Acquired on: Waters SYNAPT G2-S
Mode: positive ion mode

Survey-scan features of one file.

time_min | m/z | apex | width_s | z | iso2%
3.40 | 522.596 | 1.4e2 | 12 | - | -
3.42 | 306.306 | 4.2e2 | 26 | - | -
3.42 | 138.054 | 2.8e2 | 30 | - | -
3.42 | 164.092 | 1.6e2 | 10 | - | -
3.42 | 286.310 | 1.4e2 | 15 | - | -
3.42 | 137.106 | 1.4e2 | 19 | - | -
3.43 | 230.248 | 3.7e2 | 6 | - | -
3.43 | 241.272 | 3.6e2 | 31 | - | -
3.43 | 149.024 | 3.3e2 | 6 | - | -
3.43 | 254.100 | 2.9e2 | 7 | - | -
3.43 | 213.113 | 2.6e2 | 22 | - | -
3.43 | 154.123 | 2.5e2 | 11 | - | -
3.43 | 271.166 | 2.3e2 | 22 | - | -
3.43 | 781.236 | 1.8e2 | 15 | - | -
3.43 | 281.050 | 1.8e2 | 25 | - | -
3.45 | 326.377 | 3.4e2 | 37 | - | -
3.45 | 375.096 | 2.9e2 | 6 | - | -
3.45 | 399.250 | 2.7e2 | 33 | - | -
3.45 | 189.113 | 2.4e2 | 32 | - | -
3.45 | 103.075 | 2.4e2 | 28 | - | -
3.45 | 310.202 | 2.3e2 | 6 | - | -
3.45 | 761.202 | 2.2e2 | 8 | - | -
3.45 | 198.075 | 2.0e2 | 7 | - | -
3.45 | 283.170 | 1.7e2 | 7 | - | -
3.45 | 663.453 | 1.7e2 | 15 | - | -
3.45 | 136.112 | 1.4e2 | 13 | - | -
3.45 | 181.132 | 1.4e2 | 23 | - | -
3.47 | 226.179 | 4.6e2 | 18 | - | -
3.47 | 194.117 | 4.1e2 | 26 | - | -
3.47 | 209.173 | 3.4e2 | 8 | - | -
3.47 | 175.133 | 2.6e2 | 15 | - | -
3.47 | 148.087 | 2.5e2 | 14 | - | -
3.47 | 125.071 | 2.4e2 | 14 | - | -
3.47 | 310.198 | 2.4e2 | 10 | - | -
3.47 | 355.070 | 2.4e2 | 17 | - | -
3.47 | 516.538 | 2.4e2 | 6 | - | -
3.47 | 402.408 | 1.5e2 | 36 | - | -
3.47 | 272.147 | 1.4e2 | 9 | - | -
3.48 | 487.506 | 4.7e2 | 8 | - | -
3.48 | 258.277 | 2.8e2 | 15 | - | -
